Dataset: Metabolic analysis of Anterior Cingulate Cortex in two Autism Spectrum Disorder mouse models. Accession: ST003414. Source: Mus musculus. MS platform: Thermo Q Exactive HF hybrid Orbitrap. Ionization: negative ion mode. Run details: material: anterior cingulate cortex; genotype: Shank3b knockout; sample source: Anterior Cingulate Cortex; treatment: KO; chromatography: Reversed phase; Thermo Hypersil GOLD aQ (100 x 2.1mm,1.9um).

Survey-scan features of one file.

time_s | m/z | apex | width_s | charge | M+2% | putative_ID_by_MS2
856 | 115.921 | 2.4e7 | 31 | - | - |
856 | 271.228 | 1.5e7 | 5 | 1 | - |
856 | 685.210 | 5.0e6 | 6 | 1 | 14 |
856 | 510.163 | 3.6e6 | 4 | 1 | 9 |
856 | 684.211 | 3.0e6 | 6 | - | - |
856 | 590.252 | 2.1e6 | 6 | 1 | - |
856 | 386.238 | 1.5e6 | 5 | 1 | - |
857 | 555.274 | 1.0e7 | 5 | 1 | 6 |
858 | 227.202 | 2.2e8 | 5 | 1 | 1 |
858 | 325.218 | 7.8e6 | 5 | 1 | - |
858 | 531.274 | 5.4e6 | 5 | 1 | - |
858 | 544.269 | 4.3e6 | 5 | 1 | 8 |
858 | 549.403 | 4.0e6 | 5 | 1 | 12 |
858 | 301.218 | 3.9e7 | 5 | 1 | 3 | C20H29O2-
859 | 360.255 | 1.6e6 | 4 | 1 | - |
859 | 269.213 | 1.4e6 | 5 | 1 | - |
860 | 277.218 | 3.5e7 | 6 | 1 | 2 |
860 | 219.176 | 1.2e7 | 7 | 1 | 1 |
860 | 411.324 | 3.3e6 | 6 | 1 | - | C23H43N2O4-
863 | 265.218 | 1.5e6 | 5 | 1 | - |
864 | 297.244 | 1.9e7 | 4 | 1 | 2 |
865 | 337.206 | 1.8e7 | 4 | 1 | - |
865 | 552.332 | 3.8e6 | 6 | 1 | - |
866 | 339.201 | 1.0e8 | 4 | 1 | 4 |
866 | 439.126 | 1.2e7 | 4 | 1 | 5 |
866 | 342.266 | 2.3e6 | 4 | 1 | - |
866 | 437.132 | 1.6e6 | 4 | 1 | - |
866 | 299.260 | 1.6e6 | 4 | 1 | - |
866 | 864.488 | 1.5e6 | 4 | - | - |
867 | 253.218 | 4.6e8 | 5 | 1 | 1 |
867 | 524.279 | 9.7e7 | 5 | 1 | 5 |
867 | 575.418 | 8.5e6 | 5 | 1 | 9 |
867 | 399.170 | 6.9e6 | 14 | 1 | 10 |
867 | 335.221 | 1.8e6 | 4 | - | - |
867 | 359.242 | 1.7e6 | 4 | 1 | - |
867 | 1049.567 | 1.6e6 | 4 | 1 | - |
868 | 571.290 | 1.5e7 | 4 | 1 | 6 |
868 | 362.238 | 4.7e6 | 4 | 1 | - |
868 | 307.229 | 3.9e6 | 4 | 1 | - |
868 | 459.192 | 3.2e6 | 14 | 1 | 12 |
868 | 336.211 | 1.3e6 | 32 | - | - |
868 | 500.280 | 5.1e7 | 5 | 1 | 4 |
868 | 301.218 | 1.5e6 | 5 | - | - |
869 | 626.348 | 1.2e7 | 4 | 1 | - |
869 | 271.229 | 1.8e6 | 10 | 1 | - |
870 | 432.262 | 6.9e6 | 5 | - | - |
870 | 483.274 | 5.2e6 | 4 | 1 | - |
870 | 522.285 | 3.3e6 | 4 | 1 | - |
870 | 727.412 | 1.8e6 | 5 | 1 | - |
870 | 315.235 | 1.4e6 | 7 | - | - |
870 | 433.258 | 1.5e7 | 5 | 1 | 4 |
870 | 381.233 | 1.1e7 | 4 | 1 | - |
870 | 677.457 | 7.6e6 | 3 | 1 | 10 | C44H62NaO4-
870 | 328.346 | 6.4e6 | 7 | - | - |
870 | 409.237 | 5.4e6 | 5 | 1 | - |
870 | 894.568 | 5.3e6 | 4 | 1 | 18 |
870 | 693.442 | 4.1e6 | 4 | 1 | 16 |
870 | 1040.636 | 2.2e6 | 3 | 1 | - |
870 | 329.310 | 1.9e6 | 3 | - | - |
870 | 325.176 | 1.8e6 | 3 | - | - |
870 | 875.646 | 1.7e6 | 4 | 1 | - |
870 | 476.279 | 1.6e6 | 5 | - | - |
870 | 707.457 | 1.5e6 | 4 | - | - |
870 | 953.624 | 1.5e6 | 3 | 1 | - |
870 | 347.259 | 1.5e6 | 4 | - | - |
870 | 692.445 | 1.4e6 | 3 | - | - |
871 | 327.233 | 3.1e9 | 5 | 1 | 3 |
871 | 649.435 | 6.5e7 | 5 | 1 | 14 | C37H61O9-
871 | 655.475 | 4.1e7 | 3 | 1 | 14 | C44H63O4-
871 | 283.244 | 3.2e7 | 5 | 1 | 2 | C21H31-
871 | 427.159 | 1.1e7 | 3 | 1 | - |
871 | 663.450 | 7.9e6 | 4 | 1 | 16 |
871 | 509.290 | 6.1e6 | 4 | 1 | - |
871 | 570.285 | 2.4e6 | 5 | - | - |
871 | 503.196 | 2.1e6 | 5 | - | - |
871 | 504.195 | 2.0e6 | 5 | 1 | - |
871 | 229.197 | 2.0e6 | 5 | - | - |
872 | 870.568 | 9.5e6 | 4 | 1 | 19 |
872 | 329.299 | 3.1e6 | 3 | - | - |
872 | 325.187 | 2.9e6 | 4 | - | - |
872 | 281.229 | 1.4e6 | 4 | - | - |
872 | 631.475 | 1.9e7 | 3 | 1 | 13 |
872 | 602.348 | 1.4e7 | 4 | 1 | 8 |
872 | 303.335 | 9.4e6 | 3 | - | - |
872 | 485.284 | 2.2e7 | 4 | 1 | 7 |
872 | 653.458 | 4.0e6 | 3 | 1 | - |
872 | 368.281 | 1.7e6 | 5 | - | - |
873 | 241.218 | 3.1e7 | 3 | 1 | - |
873 | 297.245 | 4.3e6 | 4 | - | - |
874 | 425.259 | 7.5e6 | 5 | 1 | - |
874 | 846.569 | 7.4e6 | 4 | 1 | 17 |
874 | 302.289 | 2.7e6 | 5 | - | - |
874 | 851.647 | 2.3e6 | 5 | - | - |
874 | 724.416 | 1.7e6 | 6 | - | - |
874 | 669.442 | 4.6e6 | 7 | - | - |
874 | 301.408 | 4.5e6 | 6 | - | - |
874 | 968.636 | 3.9e6 | 5 | 1 | 39 |
874 | 822.568 | 2.6e6 | 4 | 1 | - |
874 | 436.255 | 2.4e6 | 3 | - | - |
874 | 929.624 | 2.0e6 | 4 | - | - |
875 | 303.233 | 5.6e9 | 5 | 1 | 2 |
875 | 607.475 | 6.1e7 | 4 | 1 | 10 |
875 | 629.457 | 1.5e7 | 4 | 1 | - |
875 | 403.159 | 1.5e7 | 3 | 1 | - |
875 | 639.450 | 1.2e7 | 6 | 1 | 17 |
875 | 259.243 | 9.2e6 | 5 | 1 | - |
875 | 388.254 | 7.5e6 | 5 | 1 | - |
875 | 385.237 | 6.6e6 | 6 | 1 | - |
875 | 408.262 | 4.9e6 | 7 | - | - |
875 | 304.147 | 4.5e6 | 6 | - | - |
875 | 305.085 | 3.0e6 | 4 | - | - |
875 | 301.397 | 2.9e6 | 3 | - | - |
875 | 437.251 | 2.8e6 | 3 | - | - |
875 | 219.028 | 2.8e6 | 4 | - | - |
875 | 967.636 | 2.7e6 | 4 | - | - |
875 | 479.196 | 2.0e6 | 7 | - | - |
875 | 263.035 | 1.7e6 | 4 | - | - |
875 | 718.430 | 1.7e6 | 5 | - | - |
875 | 725.416 | 1.5e6 | 4 | - | - |
875 | 522.222 | 1.4e6 | 4 | - | - |
875 | 299.587 | 1.3e6 | 3 | - | - |
875 | 305.075 | 4.7e6 | 5 | - | - |
875 | 304.832 | 3.9e6 | 3 | 2 | - |
875 | 218.032 | 3.8e6 | 5 | - | - |
875 | 301.646 | 3.7e6 | 4 | - | - |
875 | 717.427 | 2.3e6 | 5 | - | - |
875 | 723.417 | 1.5e6 | 6 | - | - |
875 | 523.219 | 1.4e6 | 4 | - | - |
876 | 625.434 | 1.1e8 | 5 | 1 | 14 |
876 | 409.258 | 1.0e7 | 7 | 1 | - |
876 | 304.838 | 3.1e6 | 4 | - | - |
876 | 301.640 | 3.0e6 | 5 | - | - |
876 | 670.445 | 2.8e6 | 6 | - | - |
876 | 285.223 | 2.1e6 | 4 | - | - |
876 | 578.348 | 1.7e6 | 6 | - | - |
876 | 591.464 | 1.4e6 | 4 | - | - |
876 | 597.306 | 1.2e7 | 4 | 1 | 10 | LPI 18:1, C27H51O12P [M-H]-
876 | 480.195 | 2.8e6 | 6 | 1 | - |
876 | 852.648 | 2.1e6 | 6 | 1 | - |
876 | 306.089 | 1.4e6 | 4 | - | - |
876 | 303.144 | 2.1e7 | 6 | - | - |
876 | 299.259 | 2.0e6 | 5 | 3 | - |
876 | 930.627 | 1.5e6 | 5 | 1 | - |
877 | 303.334 | 1.4e7 | 4 | - | - |
877 | 469.286 | 3.5e6 | 5 | 1 | - | C22H45O8S-
877 | 605.457 | 2.1e6 | 4 | - | - |
877 | 583.474 | 1.9e6 | 4 | - | - |
877 | 683.457 | 1.7e6 | 7 | 1 | - |
878 | 279.233 | 9.2e8 | 4 | 1 | 2 |
878 | 601.434 | 2.7e7 | 4 | 1 | 12 |
878 | 615.449 | 3.6e6 | 4 | 1 | - |
878 | 798.568 | 2.4e6 | 3 | 1 | - |
879 | 509.290 | 1.3e7 | 4 | 1 | - |
879 | 522.285 | 1.1e7 | 4 | 1 | - | C24H45NO9P-
879 | 361.237 | 2.6e6 | 3 | - | - |
879 | 513.312 | 2.3e6 | 4 | 1 | - |
879 | 385.258 | 2.3e6 | 3 | - | - |
879 | 774.569 | 2.0e6 | 3 | - | - |
880 | 301.218 | 7.4e6 | 6 | 1 | - |
880 | 572.301 | 3.4e6 | 6 | 1 | - | C28H47NO9P-
880 | 421.119 | 2.6e6 | 33 | 1 | - |
880 | 917.482 | 2.4e6 | 28 | 2 | - |
881 | 381.214 | 1.7e8 | 8 | 1 | 5 |
881 | 321.193 | 4.3e7 | 8 | 1 | 6 |
881 | 335.209 | 1.9e7 | 10 | 1 | 6 |
881 | 321.210 | 5.6e6 | 5 | 1 | - |
881 | 379.216 | 4.3e6 | 9 | 1 | - |
881 | 413.186 | 3.5e6 | 26 | 1 | 12 |
881 | 365.200 | 3.5e6 | 8 | 1 | 84 |
881 | 589.434 | 2.7e6 | 5 | 1 | - |
881 | 393.232 | 2.5e6 | 10 | 1 | - |
881 | 427.202 | 2.2e6 | 8 | - | - |
881 | 419.228 | 1.6e6 | 8 | 1 | - |
881 | 526.295 | 1.5e6 | 5 | 1 | - | LPE 22:5, C27H46NO7P [M-H]-
882 | 329.249 | 9.3e7 | 5 | 1 | 3 | C22H33O2-
882 | 267.234 | 5.4e7 | 5 | 1 | 1 |
882 | 452.280 | 1.1e7 | 5 | 1 | 4 | LPE 16:0, C21H44NO7P [M-H]-
882 | 651.451 | 4.0e6 | 4 | 1 | 15 |
882 | 461.292 | 2.3e6 | 6 | 1 | - |
882 | 123.012 | 2.1e6 | 9 | - | - | C3H7O3S-
882 | 278.249 | 2.1e6 | 7 | - | - |
883 | 473.284 | 1.2e7 | 5 | 1 | 6 | C28H42O4P-
885 | 299.260 | 2.3e6 | 5 | - | - |
886 | 580.364 | 7.8e6 | 4 | 1 | - | C28H55NO9P-
886 | 577.434 | 6.8e6 | 7 | 1 | 12 |
887 | 554.348 | 7.6e7 | 6 | 1 | 6 | C26H53NO9P-
887 | 409.236 | 2.7e6 | 5 | 1 | - |
887 | 540.332 | 1.8e6 | 5 | 1 | - |
887 | 256.159 | 1.7e6 | 3 | - | - |
887 | 570.342 | 1.6e6 | 7 | 1 | - |
887 | 480.311 | 6.1e6 | 5 | 1 | 7 | C23H47NO7P-
888 | 305.249 | 2.8e8 | 5 | 1 | 3 |
888 | 800.584 | 3.9e6 | 4 | 1 | - |
888 | 360.262 | 3.0e6 | 6 | - | - |
888 | 254.002 | 2.0e6 | 6 | - | - |
889 | 255.233 | 2.7e9 | 6 | 1 | 1 |
889 | 750.568 | 2.8e7 | 5 | 1 | 11 |
889 | 511.475 | 1.1e7 | 4 | 1 | 8 |
889 | 361.258 | 6.4e6 | 6 | 1 | - |
889 | 337.237 | 5.3e6 | 7 | 1 | - |
889 | 431.196 | 1.9e6 | 7 | - | - |
889 | 316.255 | 1.6e6 | 7 | - | - |
889 | 626.279 | 1.5e6 | 7 | 1 | - |
889 | 641.465 | 1.4e6 | 5 | - | - |
889 | 591.450 | 1.8e7 | 5 | 1 | 13 |
889 | 478.295 | 1.5e7 | 5 | 1 | - |
889 | 317.251 | 8.0e6 | 6 | 1 | 8 |
889 | 533.457 | 4.9e6 | 4 | 1 | 7 | C32H62NaO4-
889 | 803.647 | 2.8e6 | 4 | 1 | 29 |
889 | 256.250 | 1.5e6 | 6 | - | - |
890 | 256.307 | 2.8e6 | 4 | - | - |
890 | 256.654 | 2.2e6 | 6 | - | - |
890 | 253.824 | 2.0e6 | 7 | - | - |
890 | 253.816 | 1.5e6 | 7 | - | - |
890 | 256.662 | 1.4e6 | 5 | - | - |
890 | 649.474 | 1.4e6 | 6 | 1 | - |
890 | 543.464 | 2.9e6 | 6 | 1 | - |
890 | 432.194 | 1.6e6 | 7 | - | - |
890 | 255.171 | 1.6e6 | 6 | - | - |
891 | 528.311 | 5.9e6 | 4 | 1 | - |
892 | 293.249 | 1.7e6 | 4 | - | - |
892 | 776.584 | 3.1e6 | 6 | 1 | 16 |
893 | 365.238 | 1.7e6 | 7 | - | - |
894 | 355.265 | 1.4e7 | 4 | 1 | 4 |
894 | 580.363 | 3.3e7 | 5 | 1 | 6 | C28H55NO9P-
894 | 386.277 | 4.2e6 | 6 | - | - |
894 | 282.683 | 2.9e6 | 5 | - | - |
894 | 279.825 | 2.8e6 | 6 | - | - |
894 | 436.284 | 2.7e6 | 4 | - | - | C21H43NO6P-
894 | 506.327 | 2.5e6 | 5 | 1 | - |
894 | 335.257 | 1.5e6 | 9 | - | - |
895 | 279.612 | 3.5e6 | 3 | - | - |
895 | 569.480 | 2.4e6 | 6 | 1 | - |
895 | 302.288 | 1.4e6 | 3 | - | - |
895 | 802.599 | 1.7e7 | 5 | 1 | 16 |
895 | 387.273 | 8.2e6 | 6 | 1 | - |
895 | 282.901 | 2.8e6 | 3 | - | - |
895 | 603.450 | 2.7e6 | 5 | - | - |
895 | 902.683 | 2.2e6 | 5 | 1 | 42 |
896 | 281.249 | 3.7e9 | 5 | 1 | 2 |
896 | 563.506 | 2.8e7 | 4 | 1 | 10 | C36H67O4-
896 | 585.488 | 8.6e6 | 5 | 1 | 10 | C36H66NaO4-
896 | 343.267 | 5.7e6 | 6 | 1 | 18 |
896 | 606.548 | 1.8e6 | 3 | 1 | - |
896 | 282.677 | 1.7e6 | 3 | - | - |
896 | 675.490 | 1.7e6 | 5 | 1 | - |
896 | 617.466 | 3.0e7 | 5 | 1 | 13 |
896 | 599.322 | 1.3e7 | 5 | 1 | 8 |
896 | 829.663 | 3.8e6 | 5 | 1 | 27 |
896 | 279.619 | 3.8e6 | 1 | - | - |
896 | 282.892 | 3.7e6 | 1 | - | - |
896 | 457.212 | 2.3e6 | 8 | - | - |
896 | 458.210 | 1.9e6 | 7 | 1 | - |
896 | 680.447 | 1.5e6 | 5 | 1 | - |
897 | 302.294 | 2.2e6 | 2 | - | - |
897 | 907.639 | 2.2e6 | 5 | 1 | 42 |
897 | 342.271 | 1.5e6 | 5 | - | - |
897 | 384.313 | 1.4e6 | 5 | - | - |
897 | 363.253 | 6.4e6 | 7 | 1 | - |
897 | 640.349 | 2.0e6 | 6 | 1 | - |
897 | 613.522 | 1.4e6 | 4 | 1 | - |
898 | 116.929 | 6.9e6 | 13 | - | - |
898 | 667.481 | 1.5e6 | 4 | 1 | - |
899 | 331.265 | 3.1e8 | 4 | 1 | 3 |
899 | 381.175 | 4.9e6 | 5 | 1 | - |
899 | 635.504 | 1.9e6 | 4 | 1 | - |
899 | 395.230 | 2.6e7 | 25 | 1 | 5 |
899 | 524.301 | 5.9e6 | 6 | 1 | 5 | LPS 18:0, C24H48NO9P [M-H]-
899 | 431.191 | 4.4e6 | 4 | 1 | - |
899 | 389.292 | 2.9e6 | 5 | 1 | - |
899 | 435.134 | 1.9e6 | 4 | 1 | - |
899 | 455.193 | 1.5e6 | 3 | 1 | - |
900 | 115.921 | 3.6e7 | 43 | - | - |
900 | 116.929 | 1.1e7 | 39 | - | - |
900 | 218.032 | 6.1e6 | 5 | - | - |
900 | 219.028 | 4.6e6 | 5 | - | - |
900 | 100.934 | 3.6e6 | 84 | - | - |
900 | 262.039 | 3.2e6 | 7 | - | - |
900 | 217.035 | 3.0e6 | 5 | - | - |
900 | 429.196 | 2.7e6 | 4 | 1 | - |
900 | 220.027 | 2.5e6 | 11 | - | - |
900 | 409.264 | 2.4e6 | 3 | - | - |
900 | 261.042 | 2.1e6 | 5 | - | - |
900 | 263.035 | 2.1e6 | 5 | - | - |
900 | 221.024 | 1.9e6 | 8 | - | - |
900 | 142.925 | 1.8e6 | 7 | - | - |
900 | 159.940 | 1.4e6 | 6 | - | - |
901 | 280.265 | 1.0e7 | 6 | - | - |
901 | 160.936 | 5.1e6 | 6 | - | - |
901 | 134.895 | 2.9e6 | 81 | - | - |
901 | 462.301 | 2.7e6 | 5 | 1 | - | C23H46NO6P [M-H]-
901 | 200.859 | 2.6e6 | 6 | - | - |
901 | 216.854 | 2.2e6 | 6 | - | - |
903 | 471.210 | 1.4e6 | 10 | - | - |
904 | 269.249 | 1.8e7 | 8 | 1 | 1 |
906 | 307.265 | 6.0e7 | 6 | 1 | 2 |
906 | 342.248 | 1.4e6 | 6 | 1 | - |
906 | 347.244 | 1.3e6 | 16 | 1 | - |
910 | 480.311 | 1.0e7 | 5 | 1 | 5 |
910 | 357.281 | 4.6e6 | 7 | 1 | 4 |
911 | 295.265 | 8.5e6 | 7 | 1 | 2 |
914 | 343.141 | 2.1e6 | 10 | 1 | 6 |
915 | 243.216 | 2.1e6 | 16 | 1 | - |
916 | 333.281 | 6.7e6 | 7 | 1 | 3 |
916 | 283.347 | 3.6e6 | 6 | - | - |
916 | 283.173 | 2.9e6 | 8 | 1 | - |
918 | 283.264 | 7.3e8 | 6 | 1 | 2 |
918 | 389.289 | 2.8e6 | 6 | 1 | - |
918 | 365.268 | 2.4e6 | 7 | 1 | - |
918 | 806.631 | 1.9e6 | 5 | 1 | 12 |
918 | 284.275 | 1.6e6 | 5 | - | - |
918 | 567.537 | 1.4e6 | 4 | 1 | - |
919 | 582.379 | 1.4e7 | 6 | 1 | 7 | LPC 18:0, C26H54NO7P [M+CH3COO]-
919 | 345.283 | 1.8e6 | 6 | 1 | 13 |
919 | 383.190 | 1.6e6 | 8 | 1 | - |
922 | 464.316 | 1.4e6 | 5 | 1 | - | C23H47NO6P-
924 | 790.542 | 1.1e7 | 10 | 1 | 14 | C45H78NO8P [M-H]-
924 | 359.296 | 5.3e6 | 6 | 1 | 3 |
925 | 309.280 | 9.6e7 | 6 | 1 | 2 |
929 | 624.559 | 3.8e6 | 10 | 1 | 9 | C38H74NO5-
929 | 564.538 | 2.0e6 | 9 | 1 | 9 | Cer 36:1;O2, C36H71NO3 [M-H]-
929 | 417.324 | 1.7e6 | 5 | 1 | - |
930 | 453.254 | 1.9e6 | 38 | - | - |
930 | 308.297 | 1.9e6 | 5 | - | - |
933 | 335.297 | 1.8e6 | 6 | 1 | 3 |
946 | 766.542 | 8.3e6 | 9 | 1 | 13 |
950 | 311.296 | 3.5e6 | 7 | 1 | 3 |
955 | 789.616 | 2.2e6 | 13 | 1 | 13 | C43H86N2O8P-
957 | 337.312 | 7.7e6 | 7 | 1 | 3 |
957 | 607.427 | 7.2e6 | 109 | 1 | 17 |
957 | 820.610 | 3.3e6 | 21 | 1 | 13 | PC 34:0, C42H84NO8P [M+CH3COO]-
960 | 792.578 | 9.8e6 | 17 | 1 | 13 |
963 | 115.921 | 1.6e7 | 47 | - | - |
965 | 625.383 | 2.9e6 | 66 | 1 | 22 |
966 | 685.405 | 3.9e6 | 68 | 1 | 24 |
969 | 762.510 | 7.8e6 | 6 | 1 | 12 |
973 | 774.547 | 7.4e6 | 9 | 1 | 14 |
974 | 547.405 | 1.4e6 | 83 | 1 | 25 |
977 | 818.594 | 9.4e6 | 16 | 1 | - |
978 | 846.626 | 6.8e6 | 18 | 1 | 14 | PC 36:1, C44H86NO8P [M+CH3COO]-
980 | 738.511 | 2.0e6 | 6 | 1 | 12 | C41H73NO8P-
980 | 788.524 | 1.7e6 | 7 | 1 | 15 | PE 40:7, C45H76NO8P [M-H]-
983 | 339.328 | 1.3e6 | 8 | 1 | - |
984 | 622.543 | 2.5e6 | 6 | 1 | 10 | C38H72NO5-
984 | 562.522 | 1.6e6 | 6 | 1 | 8 | C36H68NO3-
987 | 916.474 | 1.7e6 | 14 | 2 | - |
991 | 834.532 | 6.6e6 | 16 | 1 | 16 | PS 40:6, C46H78NO10P [M-H]-
991 | 750.547 | 2.8e6 | 8 | 1 | 14 | C43H78NO7P [M-H]-
991 | 885.553 | 2.6e6 | 16 | 1 | 16 | PI 38:4, C47H83O13P [M-H]-
993 | 864.579 | 5.5e6 | 9 | 1 | 15 | PC 38:6, C46H80NO8P [M+CH3COO]-
998 | 746.516 | 4.6e6 | 7 | 1 | 14 |
